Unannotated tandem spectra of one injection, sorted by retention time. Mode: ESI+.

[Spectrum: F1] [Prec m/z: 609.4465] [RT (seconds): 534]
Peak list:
{115.110, 9}
{173.151, 16}
{174.155, 9}
{214.152, 9}
{231.199, 8}
{233.174, 8}
{289.237, 8}
{295.227, 8}
{423.360, 16}
{597.954, 22}
{598.454, 40}
{598.957, 17}
{599.464, 10}
{600.935, 11}
{606.468, 89}
{606.970, 77}
{607.472, 34}
{609.446, 100}

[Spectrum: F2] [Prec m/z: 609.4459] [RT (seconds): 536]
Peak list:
{115.111, 12}
{116.079, 5}
{117.092, 9}
{173.152, 16}
{175.132, 5}
{233.176, 7}
{269.719, 7}
{301.215, 6}
{597.956, 22}
{598.456, 24}
{598.958, 10}
{600.429, 17}
{600.935, 10}
{606.467, 77}
{606.968, 65}
{607.409, 6}
{607.470, 42}
{609.446, 100}

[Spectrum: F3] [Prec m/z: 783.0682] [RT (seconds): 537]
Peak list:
{115.111, 6}
{116.080, 5}
{117.091, 8}
{173.152, 29}
{174.155, 7}
{175.131, 7}
{231.194, 12}
{233.169, 5}
{365.135, 58}
{366.138, 20}
{387.262, 5}
{598.449, 5}
{733.507, 5}
{772.582, 7}
{779.532, 5}
{780.594, 100}
{781.095, 79}
{783.071, 77}

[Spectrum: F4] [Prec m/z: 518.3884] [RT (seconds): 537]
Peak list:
{118.096, 20}
{163.073, 39}
{164.073, 21}
{212.131, 22}
{233.117, 75}
{235.125, 22}
{251.133, 24}
{365.133, 27}
{407.249, 21}
{432.231, 21}
{477.306, 62}
{478.250, 29}
{478.312, 24}
{479.930, 23}
{502.440, 21}
{516.174, 23}
{516.282, 22}
{518.396, 100}

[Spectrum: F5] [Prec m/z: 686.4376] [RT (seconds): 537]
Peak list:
{117.089, 25}
{158.128, 25}
{189.152, 20}
{215.162, 26}
{227.126, 20}
{265.177, 20}
{273.178, 20}
{295.232, 20}
{305.861, 20}
{369.247, 31}
{440.198, 23}
{441.214, 30}
{498.260, 20}
{502.324, 38}
{651.481, 20}
{665.449, 51}
{684.480, 39}
{686.439, 100}

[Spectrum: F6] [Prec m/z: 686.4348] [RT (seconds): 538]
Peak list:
{161.097, 13}
{214.157, 30}
{233.170, 14}
{268.177, 13}
{271.273, 13}
{273.197, 13}
{303.889, 13}
{308.153, 13}
{308.212, 13}
{310.215, 13}
{385.228, 16}
{455.336, 16}
{461.363, 13}
{665.469, 16}
{666.457, 17}
{667.466, 13}
{684.478, 16}
{686.436, 100}

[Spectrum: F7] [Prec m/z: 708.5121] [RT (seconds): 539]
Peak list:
{337.107, 2}
{365.135, 100}
{366.137, 23}
{367.140, 6}
{383.138, 5}
{384.138, 7}
{439.203, 9}
{440.202, 5}
{495.262, 3}
{496.262, 3}
{607.389, 3}
{631.196, 2}
{663.455, 12}
{664.457, 5}
{665.460, 2}
{704.518, 2}
{705.483, 2}
{708.512, 11}

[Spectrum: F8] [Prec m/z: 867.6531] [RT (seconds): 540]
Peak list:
{116.117, 19}
{117.088, 20}
{173.152, 31}
{174.151, 16}
{226.944, 14}
{231.190, 15}
{233.176, 29}
{289.234, 18}
{309.277, 15}
{365.125, 16}
{371.236, 16}
{483.395, 14}
{523.340, 20}
{524.352, 14}
{558.444, 12}
{864.714, 16}
{865.635, 13}
{867.656, 100}

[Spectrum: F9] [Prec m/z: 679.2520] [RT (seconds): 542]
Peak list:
{251.042, 3}
{327.078, 4}
{328.082, 3}
{337.103, 43}
{338.108, 11}
{365.135, 100}
{366.139, 27}
{367.142, 2}
{383.140, 8}
{384.142, 4}
{439.203, 12}
{440.205, 4}
{495.263, 4}
{607.390, 4}
{663.452, 23}
{664.455, 12}
{665.461, 4}
{677.492, 3}

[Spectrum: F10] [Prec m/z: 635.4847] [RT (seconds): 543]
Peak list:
{117.070, 9}
{173.156, 10}
{211.091, 25}
{231.193, 13}
{269.256, 10}
{283.261, 16}
{337.104, 13}
{349.235, 10}
{351.754, 11}
{395.367, 19}
{409.377, 10}
{617.455, 28}
{626.974, 41}
{627.476, 16}
{631.396, 14}
{633.454, 15}
{633.526, 12}
{635.485, 100}

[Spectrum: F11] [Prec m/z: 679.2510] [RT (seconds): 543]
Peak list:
{251.043, 2}
{283.258, 4}
{327.080, 3}
{328.081, 2}
{337.103, 40}
{338.109, 8}
{365.135, 100}
{366.136, 13}
{367.138, 5}
{383.134, 5}
{439.200, 6}
{495.256, 3}
{496.270, 3}
{607.394, 3}
{663.451, 9}
{664.451, 5}
{676.488, 3}
{676.524, 3}

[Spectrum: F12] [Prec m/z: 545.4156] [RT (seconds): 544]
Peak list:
{109.065, 7}
{110.108, 7}
{121.068, 6}
{127.066, 6}
{131.162, 7}
{152.075, 5}
{177.125, 6}
{226.049, 6}
{233.076, 7}
{235.126, 7}
{249.136, 6}
{254.141, 7}
{262.152, 6}
{339.030, 6}
{512.229, 5}
{514.382, 6}
{542.385, 5}
{545.414, 100}

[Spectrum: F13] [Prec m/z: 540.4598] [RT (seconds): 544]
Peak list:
{105.067, 16}
{109.063, 16}
{119.084, 17}
{141.115, 10}
{151.075, 100}
{153.079, 11}
{155.106, 16}
{163.111, 11}
{164.113, 14}
{181.122, 21}
{197.148, 9}
{203.142, 9}
{221.153, 45}
{222.158, 12}
{239.164, 56}
{331.256, 10}
{365.130, 10}
{538.436, 12}

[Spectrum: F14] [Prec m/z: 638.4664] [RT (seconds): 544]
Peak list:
{115.111, 14}
{117.091, 15}
{173.154, 8}
{212.175, 7}
{298.740, 8}
{321.114, 6}
{337.097, 7}
{411.357, 8}
{626.972, 22}
{627.471, 21}
{627.971, 13}
{629.451, 10}
{629.957, 11}
{635.487, 97}
{635.991, 85}
{636.277, 8}
{636.490, 41}
{638.467, 100}

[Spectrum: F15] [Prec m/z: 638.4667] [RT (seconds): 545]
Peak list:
{115.109, 16}
{117.090, 9}
{159.132, 6}
{173.152, 14}
{214.154, 9}
{269.717, 17}
{363.208, 6}
{626.979, 22}
{627.473, 16}
{627.981, 14}
{629.460, 15}
{629.955, 14}
{630.471, 7}
{634.979, 6}
{635.486, 100}
{635.991, 79}
{636.491, 58}
{638.467, 98}

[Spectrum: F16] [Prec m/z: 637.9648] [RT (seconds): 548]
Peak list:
{115.111, 6}
{117.090, 6}
{173.153, 9}
{174.153, 3}
{214.156, 2}
{231.195, 5}
{233.174, 5}
{269.716, 2}
{337.104, 3}
{626.973, 11}
{627.479, 11}
{627.974, 6}
{629.451, 8}
{629.962, 4}
{635.488, 73}
{635.589, 2}
{635.990, 51}
{637.967, 100}

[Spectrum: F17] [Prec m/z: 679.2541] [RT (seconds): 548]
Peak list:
{97.065, 2}
{117.092, 3}
{123.051, 2}
{141.112, 2}
{145.117, 2}
{270.216, 2}
{301.209, 2}
{337.103, 40}
{338.106, 6}
{339.108, 5}
{365.134, 100}
{366.136, 21}
{367.140, 4}
{383.136, 5}
{495.264, 2}
{635.465, 2}
{663.452, 3}
{676.450, 2}

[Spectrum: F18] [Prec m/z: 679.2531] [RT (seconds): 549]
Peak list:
{127.071, 2}
{173.153, 2}
{214.164, 1}
{233.177, 2}
{243.098, 2}
{327.077, 2}
{337.104, 53}
{338.106, 13}
{339.105, 3}
{365.135, 100}
{366.138, 26}
{367.141, 5}
{663.457, 4}
{664.455, 4}
{665.547, 2}
{676.483, 2}
{677.428, 2}
{677.490, 4}

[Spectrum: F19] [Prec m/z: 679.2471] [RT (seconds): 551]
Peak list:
{95.085, 3}
{174.137, 2}
{174.166, 2}
{233.180, 2}
{331.227, 3}
{337.105, 65}
{338.106, 11}
{339.108, 3}
{365.135, 100}
{366.139, 30}
{367.143, 5}
{383.151, 2}
{573.433, 3}
{663.451, 5}
{664.453, 3}
{676.528, 3}
{677.610, 3}
{677.655, 3}

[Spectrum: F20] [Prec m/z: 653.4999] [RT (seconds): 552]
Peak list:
{107.081, 5}
{118.979, 4}
{150.098, 4}
{195.058, 4}
{199.113, 5}
{221.156, 5}
{231.198, 7}
{270.225, 5}
{283.150, 4}
{289.240, 7}
{313.201, 5}
{337.102, 100}
{338.105, 28}
{361.240, 5}
{371.246, 7}
{379.247, 5}
{638.470, 5}
{653.496, 33}

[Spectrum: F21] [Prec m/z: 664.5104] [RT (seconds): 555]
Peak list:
{117.089, 13}
{173.150, 9}
{273.185, 6}
{319.151, 7}
{343.227, 6}
{349.165, 9}
{365.132, 12}
{632.501, 7}
{636.818, 8}
{655.995, 9}
{656.500, 16}
{658.974, 9}
{661.471, 11}
{661.520, 6}
{662.036, 7}
{662.430, 9}
{662.486, 8}
{664.508, 100}

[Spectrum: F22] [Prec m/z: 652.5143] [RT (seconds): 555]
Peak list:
{117.089, 5}
{166.094, 4}
{190.102, 4}
{214.154, 4}
{289.233, 4}
{297.168, 9}
{298.740, 4}
{337.104, 100}
{338.108, 24}
{361.236, 14}
{362.236, 5}
{365.133, 8}
{371.233, 4}
{379.245, 8}
{380.252, 5}
{411.360, 22}
{412.374, 4}
{652.516, 17}

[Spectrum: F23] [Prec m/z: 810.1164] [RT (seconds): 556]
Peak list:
{115.111, 15}
{119.096, 12}
{139.074, 12}
{173.153, 19}
{232.182, 12}
{283.262, 66}
{284.270, 24}
{327.287, 13}
{365.135, 44}
{366.131, 14}
{369.279, 13}
{480.392, 19}
{560.419, 13}
{806.604, 15}
{807.116, 12}
{807.524, 27}
{808.030, 12}
{810.116, 100}

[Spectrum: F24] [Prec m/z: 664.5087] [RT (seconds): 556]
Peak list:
{117.089, 6}
{173.152, 8}
{231.191, 5}
{233.177, 4}
{298.749, 4}
{301.213, 4}
{365.136, 4}
{369.255, 4}
{655.995, 12}
{656.497, 11}
{656.996, 7}
{657.474, 4}
{658.467, 5}
{658.810, 4}
{661.462, 6}
{661.510, 6}
{662.471, 4}
{664.511, 100}

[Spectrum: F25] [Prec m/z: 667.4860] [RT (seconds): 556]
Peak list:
{115.110, 10}
{117.090, 8}
{173.153, 10}
{174.156, 8}
{175.132, 12}
{231.192, 10}
{298.737, 12}
{356.776, 10}
{655.998, 22}
{656.499, 15}
{657.001, 8}
{658.475, 9}
{658.966, 8}
{659.473, 12}
{664.510, 92}
{665.014, 100}
{665.515, 41}
{667.487, 91}

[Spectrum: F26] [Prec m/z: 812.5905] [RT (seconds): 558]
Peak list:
{115.113, 17}
{173.152, 31}
{175.134, 15}
{232.191, 16}
{283.261, 26}
{289.236, 21}
{337.104, 11}
{348.281, 16}
{349.251, 12}
{365.137, 18}
{366.131, 14}
{499.338, 22}
{808.611, 11}
{809.614, 100}
{809.953, 11}
{810.114, 67}
{810.614, 57}
{812.592, 83}

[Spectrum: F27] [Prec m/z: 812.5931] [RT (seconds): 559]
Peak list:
{115.110, 35}
{173.151, 29}
{231.197, 11}
{232.198, 11}
{233.177, 12}
{283.260, 19}
{284.264, 18}
{337.103, 23}
{365.138, 33}
{366.143, 12}
{499.335, 35}
{801.099, 13}
{808.678, 14}
{809.616, 86}
{809.688, 11}
{810.113, 81}
{810.618, 66}
{812.591, 100}

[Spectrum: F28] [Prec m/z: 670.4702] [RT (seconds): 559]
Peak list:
{115.112, 9}
{117.089, 3}
{173.153, 8}
{203.179, 4}
{231.194, 4}
{243.178, 4}
{328.266, 3}
{365.133, 4}
{487.330, 4}
{658.476, 3}
{658.970, 5}
{659.472, 5}
{666.986, 59}
{667.489, 100}
{667.989, 56}
{668.211, 3}
{668.488, 16}
{670.467, 31}

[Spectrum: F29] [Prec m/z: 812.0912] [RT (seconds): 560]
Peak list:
{107.967, 5}
{116.116, 5}
{173.152, 12}
{174.158, 5}
{175.129, 6}
{283.261, 18}
{284.264, 6}
{337.104, 10}
{349.262, 5}
{365.131, 20}
{407.305, 6}
{427.288, 5}
{499.338, 16}
{646.529, 8}
{808.684, 12}
{809.615, 100}
{810.115, 70}
{812.095, 56}

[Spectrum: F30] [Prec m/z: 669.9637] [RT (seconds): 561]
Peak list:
{115.109, 7}
{117.091, 4}
{173.152, 4}
{231.196, 4}
{272.196, 5}
{301.214, 3}
{365.131, 4}
{369.258, 3}
{658.475, 4}
{658.980, 5}
{659.472, 3}
{659.975, 3}
{666.013, 5}
{666.513, 4}
{666.987, 100}
{667.488, 90}
{667.991, 52}
{669.966, 80}

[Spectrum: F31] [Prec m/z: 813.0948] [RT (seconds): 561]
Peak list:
{115.110, 9}
{117.092, 10}
{173.152, 31}
{175.130, 8}
{231.195, 13}
{284.264, 10}
{290.242, 7}
{337.106, 18}
{499.344, 14}
{499.374, 28}
{762.982, 6}
{809.612, 85}
{810.116, 100}
{810.490, 6}
{810.618, 57}
{811.111, 32}
{811.563, 9}
{813.094, 49}

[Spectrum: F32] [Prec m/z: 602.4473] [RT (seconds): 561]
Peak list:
{95.087, 6}
{108.087, 6}
{114.954, 6}
{131.082, 6}
{157.102, 10}
{175.109, 6}
{201.166, 6}
{233.189, 10}
{261.106, 5}
{261.172, 6}
{317.173, 15}
{365.135, 8}
{411.362, 100}
{412.361, 74}
{413.366, 17}
{564.517, 6}
{599.410, 8}
{602.449, 39}

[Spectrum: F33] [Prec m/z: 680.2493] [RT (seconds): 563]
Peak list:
{106.069, 1}
{243.097, 3}
{267.110, 3}
{337.103, 52}
{338.108, 13}
{339.108, 2}
{365.134, 100}
{366.138, 19}
{367.143, 3}
{368.136, 1}
{379.233, 2}
{407.280, 2}
{495.268, 2}
{551.318, 2}
{663.448, 2}
{677.528, 2}
{677.987, 2}
{678.522, 3}

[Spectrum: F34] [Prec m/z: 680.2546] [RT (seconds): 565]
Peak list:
{145.031, 1}
{173.155, 2}
{231.197, 2}
{233.174, 2}
{241.199, 2}
{262.198, 1}
{272.203, 1}
{283.267, 2}
{337.104, 61}
{338.107, 12}
{339.111, 2}
{340.112, 2}
{365.134, 100}
{366.138, 21}
{367.139, 7}
{368.141, 2}
{677.533, 2}
{677.940, 2}

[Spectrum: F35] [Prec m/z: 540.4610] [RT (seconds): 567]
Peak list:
{99.043, 8}
{113.103, 5}
{133.099, 14}
{134.102, 5}
{162.101, 5}
{165.127, 6}
{165.167, 5}
{175.113, 7}
{176.115, 7}
{193.121, 45}
{195.130, 5}
{211.132, 100}
{212.136, 14}
{221.158, 5}
{505.431, 5}
{537.533, 7}
{538.344, 8}
{538.432, 12}

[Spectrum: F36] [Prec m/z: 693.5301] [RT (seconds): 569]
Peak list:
{115.110, 5}
{117.089, 8}
{142.115, 4}
{173.153, 5}
{231.192, 4}
{233.175, 5}
{269.717, 5}
{353.073, 5}
{356.778, 4}
{365.136, 10}
{381.106, 8}
{685.528, 4}
{687.991, 7}
{690.844, 5}
{691.288, 4}
{691.506, 9}
{691.884, 5}
{693.531, 100}

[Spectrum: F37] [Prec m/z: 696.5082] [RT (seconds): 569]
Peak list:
{117.090, 18}
{173.152, 22}
{175.131, 8}
{233.176, 9}
{298.771, 8}
{309.278, 12}
{365.132, 10}
{549.302, 8}
{574.399, 8}
{685.021, 16}
{685.512, 12}
{692.504, 8}
{692.984, 9}
{693.530, 99}
{693.656, 9}
{694.030, 59}
{694.527, 58}
{696.509, 100}

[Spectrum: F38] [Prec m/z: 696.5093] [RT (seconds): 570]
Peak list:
{115.112, 8}
{117.091, 11}
{173.153, 11}
{175.131, 5}
{291.214, 6}
{563.375, 7}
{685.014, 9}
{685.520, 9}
{686.017, 8}
{687.989, 6}
{688.999, 5}
{693.530, 89}
{693.871, 5}
{694.030, 100}
{694.194, 8}
{694.530, 56}
{694.859, 6}
{696.509, 99}

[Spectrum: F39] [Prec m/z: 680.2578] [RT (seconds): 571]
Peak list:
{115.108, 4}
{173.154, 3}
{231.195, 3}
{233.174, 2}
{283.256, 3}
{325.217, 4}
{337.103, 58}
{338.106, 12}
{361.233, 4}
{365.134, 100}
{366.138, 21}
{367.142, 6}
{379.242, 3}
{401.229, 3}
{495.259, 3}
{635.424, 3}
{663.448, 3}
{678.502, 3}

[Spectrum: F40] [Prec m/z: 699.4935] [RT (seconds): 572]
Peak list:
{115.111, 5}
{117.090, 4}
{163.078, 6}
{173.155, 8}
{231.194, 4}
{307.265, 4}
{313.194, 4}
{371.235, 4}
{665.537, 4}
{688.005, 6}
{688.505, 6}
{695.535, 5}
{696.007, 69}
{696.510, 100}
{696.846, 5}
{697.015, 49}
{697.515, 25}
{699.489, 33}

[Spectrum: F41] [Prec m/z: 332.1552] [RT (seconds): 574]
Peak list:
{105.032, 23}
{106.036, 5}
{107.038, 5}
{125.944, 6}
{149.059, 100}
{150.061, 17}
{182.892, 5}
{295.196, 5}

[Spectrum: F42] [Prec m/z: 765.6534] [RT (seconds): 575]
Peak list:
{101.058, 10}
{175.133, 9}
{206.128, 9}
{214.157, 10}
{233.171, 9}
{253.185, 9}
{283.262, 100}
{284.264, 23}
{307.260, 19}
{361.917, 9}
{365.128, 12}
{421.232, 10}
{762.647, 16}
{763.503, 12}
{763.578, 11}
{763.657, 20}
{763.849, 9}
{765.662, 57}

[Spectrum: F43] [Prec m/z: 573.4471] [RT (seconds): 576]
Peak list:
{123.942, 9}
{126.120, 8}
{151.096, 7}
{184.217, 9}
{216.921, 7}
{261.145, 8}
{277.918, 8}
{337.101, 11}
{338.119, 8}
{365.134, 12}
{403.854, 8}
{409.294, 7}
{442.832, 8}
{528.486, 8}
{537.940, 8}
{538.988, 8}
{567.928, 7}
{573.447, 100}

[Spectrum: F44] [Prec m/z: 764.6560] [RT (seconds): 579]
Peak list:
{92.867, 10}
{113.056, 10}
{117.087, 14}
{135.042, 11}
{240.233, 10}
{279.168, 10}
{283.262, 100}
{284.262, 14}
{294.180, 10}
{307.263, 23}
{308.267, 11}
{313.178, 12}
{323.295, 18}
{402.285, 13}
{445.293, 13}
{719.491, 11}
{747.597, 11}
{764.660, 87}

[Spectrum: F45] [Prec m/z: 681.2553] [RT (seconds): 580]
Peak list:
{337.104, 64}
{338.106, 14}
{339.109, 3}
{348.774, 1}
{365.134, 100}
{366.138, 34}
{366.239, 1}
{367.140, 5}
{368.143, 1}
{400.219, 1}
{412.381, 1}
{495.276, 2}
{599.468, 1}
{663.458, 2}
{677.487, 2}
{678.474, 2}
{678.534, 1}
{679.548, 4}

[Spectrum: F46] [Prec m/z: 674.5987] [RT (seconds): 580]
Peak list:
{130.076, 8}
{137.109, 8}
{214.154, 9}
{243.182, 9}
{283.261, 14}
{307.261, 27}
{309.280, 10}
{310.280, 11}
{323.284, 8}
{337.104, 44}
{337.878, 8}
{365.133, 100}
{366.135, 9}
{391.259, 9}
{457.354, 10}
{639.547, 14}
{641.561, 10}
{671.520, 9}

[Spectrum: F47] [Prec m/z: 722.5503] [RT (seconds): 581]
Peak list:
{173.152, 23}
{283.261, 62}
{284.264, 21}
{285.264, 10}
{309.274, 13}
{337.105, 12}
{365.135, 14}
{372.255, 10}
{381.112, 15}
{429.284, 11}
{718.616, 10}
{719.546, 10}
{719.616, 21}
{720.212, 10}
{720.542, 16}
{720.630, 30}
{720.880, 18}
{722.548, 100}

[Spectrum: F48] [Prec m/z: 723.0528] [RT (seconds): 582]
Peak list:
{115.109, 20}
{173.153, 23}
{185.133, 9}
{224.173, 10}
{231.192, 18}
{234.167, 9}
{283.262, 44}
{284.265, 12}
{337.100, 10}
{365.139, 15}
{366.132, 12}
{381.107, 21}
{719.623, 15}
{720.631, 29}
{721.313, 26}
{721.444, 10}
{721.539, 27}
{723.053, 100}

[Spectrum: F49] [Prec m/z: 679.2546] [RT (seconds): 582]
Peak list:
{117.089, 2}
{120.094, 2}
{157.117, 2}
{187.154, 2}
{227.162, 2}
{269.718, 3}
{283.260, 4}
{301.216, 3}
{337.104, 41}
{338.106, 12}
{361.237, 2}
{362.250, 3}
{365.134, 100}
{365.227, 2}
{366.138, 17}
{367.141, 5}
{676.471, 2}
{676.533, 2}

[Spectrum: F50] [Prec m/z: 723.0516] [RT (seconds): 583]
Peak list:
{115.111, 22}
{117.091, 12}
{173.153, 20}
{226.950, 9}
{231.196, 10}
{233.172, 23}
{283.262, 45}
{284.259, 16}
{337.096, 10}
{381.107, 12}
{545.358, 10}
{714.028, 11}
{716.524, 10}
{720.513, 12}
{720.633, 25}
{721.328, 24}
{721.545, 17}
{723.051, 100}

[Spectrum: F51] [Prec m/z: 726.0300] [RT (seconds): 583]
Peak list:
{115.112, 13}
{117.091, 5}
{173.151, 8}
{174.154, 5}
{231.195, 6}
{233.174, 4}
{327.763, 5}
{337.104, 12}
{365.137, 5}
{366.138, 4}
{714.031, 7}
{722.550, 51}
{723.053, 100}
{723.556, 45}
{723.803, 4}
{724.061, 9}
{724.527, 10}
{726.034, 26}

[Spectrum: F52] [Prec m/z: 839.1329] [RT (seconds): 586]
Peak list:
{115.113, 17}
{116.115, 9}
{117.089, 25}
{123.935, 8}
{127.149, 8}
{173.154, 25}
{175.132, 13}
{218.153, 8}
{227.196, 16}
{231.190, 9}
{289.240, 12}
{309.277, 17}
{329.222, 9}
{337.109, 13}
{349.261, 11}
{487.333, 11}
{837.622, 12}
{839.138, 100}

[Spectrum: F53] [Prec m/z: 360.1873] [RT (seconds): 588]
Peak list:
{105.033, 45}
{106.037, 3}
{123.049, 2}
{158.965, 4}
{163.075, 100}
{164.079, 11}
{165.081, 2}
{192.942, 2}
{226.947, 5}
{273.070, 2}
{328.119, 2}
{357.273, 2}

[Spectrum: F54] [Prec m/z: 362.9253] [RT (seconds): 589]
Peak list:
{105.032, 34}
{106.037, 23}
{119.079, 6}
{128.949, 6}
{143.915, 6}
{149.035, 6}
{163.075, 100}
{163.984, 6}
{164.077, 48}
{200.859, 6}
{226.950, 14}
{227.156, 6}
{243.096, 11}
{276.918, 7}
{317.206, 6}
{318.226, 6}
{319.280, 7}
{360.359, 6}

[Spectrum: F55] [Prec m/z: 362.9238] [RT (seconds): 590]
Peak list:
{105.032, 32}
{106.038, 11}
{107.036, 10}
{129.051, 4}
{158.966, 12}
{163.074, 100}
{164.076, 21}
{165.087, 5}
{182.902, 5}
{201.110, 5}
{217.050, 5}
{226.951, 8}
{243.098, 8}
{328.256, 4}

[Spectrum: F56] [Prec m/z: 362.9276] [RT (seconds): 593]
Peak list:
{105.032, 22}
{106.035, 12}
{158.967, 7}
{163.074, 100}
{164.079, 39}
{164.986, 7}
{165.078, 7}
{169.048, 7}
{195.002, 7}
{196.031, 7}
{200.853, 7}
{221.120, 6}
{226.952, 25}
{277.918, 7}
{327.205, 7}
{338.862, 13}
{343.154, 10}
{345.149, 6}

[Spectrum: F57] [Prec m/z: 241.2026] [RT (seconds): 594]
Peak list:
{105.032, 11}
{123.118, 7}
{164.078, 3}
{177.994, 4}
{192.914, 4}
{197.987, 4}
{198.937, 4}
{201.975, 5}
{207.055, 3}
{207.930, 3}
{210.926, 4}
{210.998, 3}
{211.914, 4}
{219.963, 4}
{220.905, 4}
{226.941, 4}
{238.943, 9}
{241.202, 100}

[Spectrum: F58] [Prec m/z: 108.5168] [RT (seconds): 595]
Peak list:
{89.009, 72}
{91.006, 64}
{92.949, 53}
{93.007, 72}
{97.948, 53}
{98.013, 100}
{98.960, 61}
{100.010, 50}
{102.957, 53}

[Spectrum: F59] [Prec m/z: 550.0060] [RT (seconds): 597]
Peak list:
{115.959, 37}
{116.965, 6}
{133.970, 16}
{165.945, 6}
{414.240, 6}
{469.736, 6}
{470.198, 6}
{491.885, 6}
{525.997, 10}
{526.484, 10}
{526.991, 100}
{527.488, 38}
{529.491, 9}
{530.492, 6}
{538.499, 48}
{538.998, 17}
{539.496, 36}
{540.503, 11}

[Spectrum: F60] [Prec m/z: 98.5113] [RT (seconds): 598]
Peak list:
{89.506, 30}
{90.005, 9}
{90.506, 4}
{98.511, 100}

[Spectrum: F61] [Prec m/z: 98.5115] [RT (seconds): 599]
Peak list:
{89.011, 32}
{90.007, 100}

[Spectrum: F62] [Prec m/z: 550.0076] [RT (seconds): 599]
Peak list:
{95.011, 11}
{113.963, 14}
{115.959, 35}
{133.968, 12}
{166.941, 9}
{184.951, 11}
{508.993, 10}
{526.989, 100}
{527.492, 42}
{527.992, 10}
{533.999, 11}
{536.995, 10}
{537.498, 17}
{537.992, 10}
{538.500, 65}
{538.999, 24}
{539.500, 19}
{540.494, 10}

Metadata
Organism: Homo sapiens
Mass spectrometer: maXis
Sample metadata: material: skin swab
Data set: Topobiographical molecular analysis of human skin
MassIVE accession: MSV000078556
